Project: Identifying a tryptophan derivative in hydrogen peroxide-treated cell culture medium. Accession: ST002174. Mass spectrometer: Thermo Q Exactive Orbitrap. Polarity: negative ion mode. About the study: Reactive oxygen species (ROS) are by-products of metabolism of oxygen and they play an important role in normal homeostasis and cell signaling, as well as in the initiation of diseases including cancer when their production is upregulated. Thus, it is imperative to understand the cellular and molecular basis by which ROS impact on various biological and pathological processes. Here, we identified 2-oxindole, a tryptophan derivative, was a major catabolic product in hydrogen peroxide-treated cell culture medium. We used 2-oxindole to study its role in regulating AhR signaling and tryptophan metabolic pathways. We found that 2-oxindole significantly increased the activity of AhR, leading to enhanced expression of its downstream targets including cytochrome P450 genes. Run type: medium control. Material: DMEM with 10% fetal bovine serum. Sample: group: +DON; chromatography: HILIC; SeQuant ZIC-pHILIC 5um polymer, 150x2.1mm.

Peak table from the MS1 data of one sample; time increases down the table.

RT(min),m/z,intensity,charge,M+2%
25.14,94.9961,5.0e4,-,-
25.14,141.9654,1.9e4,-,-
25.16,101.9798,6.4e4,-,-
25.16,503.8247,1.8e4,-,-
25.16,462.8498,1.7e4,-,-
25.28,91.0389,1.4e5,-,-
25.28,94.9631,4.4e4,-,-
25.32,355.8731,2.0e4,-,-
25.35,83.0240,7.9e4,-,-
25.39,174.9540,2.3e4,-,-
25.41,118.0080,6.1e4,-,-
25.41,154.9465,5.2e4,-,-
25.41,116.9275,4.8e4,-,-
25.41,194.9052,3.1e4,-,-
25.41,235.9534,2.8e4,-,-
25.41,254.9190,2.5e4,-,-
25.44,310.8778,8.2e4,-,-
25.44,350.8705,4.6e4,-,-
25.44,416.8424,3.8e4,-,-
25.44,173.9567,3.6e4,1,-
25.46,98.9657,3.6e4,-,-
25.48,244.9056,1.4e5,-,-
25.48,344.8538,1.9e4,-,-
25.51,178.9333,9.7e4,-,-
25.51,93.0178,6.9e4,-,-
25.51,432.8163,3.3e4,-,-
25.51,366.8443,3.2e4,-,-
25.51,288.8958,2.1e4,-,-
25.51,278.8816,1.7e4,-,-
25.53,326.8517,6.0e4,-,-
25.56,304.8696,3.2e4,-,-
25.56,212.8343,2.5e4,-,-
25.58,260.8797,1.0e5,-,-
25.58,382.8185,2.1e4,-,-
25.58,448.7904,1.8e4,-,-
25.58,100.9664,1.7e4,-,-
25.60,200.9413,8.7e4,-,-
25.60,342.8256,6.1e4,-,-
25.60,162.9390,3.4e4,-,-
25.60,464.7645,2.0e4,-,-
25.60,205.8321,1.9e4,-,-
25.63,116.9819,4.8e4,-,-
25.63,98.9657,4.0e4,-,-
25.63,156.9511,2.8e4,-,-
25.63,404.8262,1.8e4,-,-
25.65,398.7922,2.1e4,-,-
25.65,160.9862,1.9e4,-,-
25.67,125.8981,6.5e4,1,-
25.67,161.9437,2.1e4,-,-
25.67,214.8325,2.1e4,-,-
25.67,480.7384,1.9e4,-,-
25.70,276.8536,1.3e5,-,-
25.70,96.9836,2.9e4,-,-
25.70,91.0052,2.9e4,-,-
25.70,140.9386,2.5e4,-,-
25.70,95.9673,1.7e4,-,-
25.72,194.9073,3.6e4,-,-
25.72,278.8518,2.8e4,-,-
25.72,150.9585,2.8e4,-,-
25.77,116.9811,8.2e4,-,-
25.77,118.9626,5.3e4,-,-
25.77,94.9963,4.6e4,-,-
25.77,282.8877,4.4e4,-,-
25.77,160.9850,3.3e4,-,-
25.77,96.9879,2.4e4,-,-
25.77,414.7661,2.1e4,-,-
25.77,96.0014,1.8e4,-,-
25.79,238.8849,3.2e4,-,-
25.79,496.7122,1.7e4,-,-
25.82,141.9726,8.8e4,-,-
25.82,358.7997,6.9e4,-,-
25.82,177.9306,4.6e4,-,-
25.82,436.7739,4.3e4,-,-
25.82,210.9257,4.1e4,-,-
25.82,98.9657,3.8e4,-,-
25.82,216.9154,3.0e4,-,-
25.82,398.8182,2.8e4,-,-
25.82,232.9049,2.5e4,-,-
25.82,294.8257,2.5e4,-,-
25.82,190.8817,2.4e4,-,-
25.82,115.9745,1.9e4,-,-
25.82,322.8417,1.8e4,-,-
25.82,100.9636,1.7e4,-,-
25.84,260.9056,1.5e5,1,-
25.84,336.8177,1.2e5,1,28
25.84,97.9827,9.7e4,-,-
25.84,320.8435,8.6e4,-,-
25.84,292.8277,8.1e4,-,-
25.84,298.8615,7.1e4,-,-
25.84,254.8626,6.5e4,-,-
25.84,194.9487,5.2e4,-,-
25.84,374.7735,3.8e4,-,-
25.84,194.9072,3.6e4,-,-
25.84,202.9174,3.4e4,-,-
25.84,184.9287,2.9e4,-,-
25.84,183.9646,1.9e4,-,-
25.84,300.8598,1.7e4,-,-
25.84,360.7979,1.7e4,-,-
25.86,156.9386,1.3e5,1,18
25.86,134.9149,1.0e5,-,-
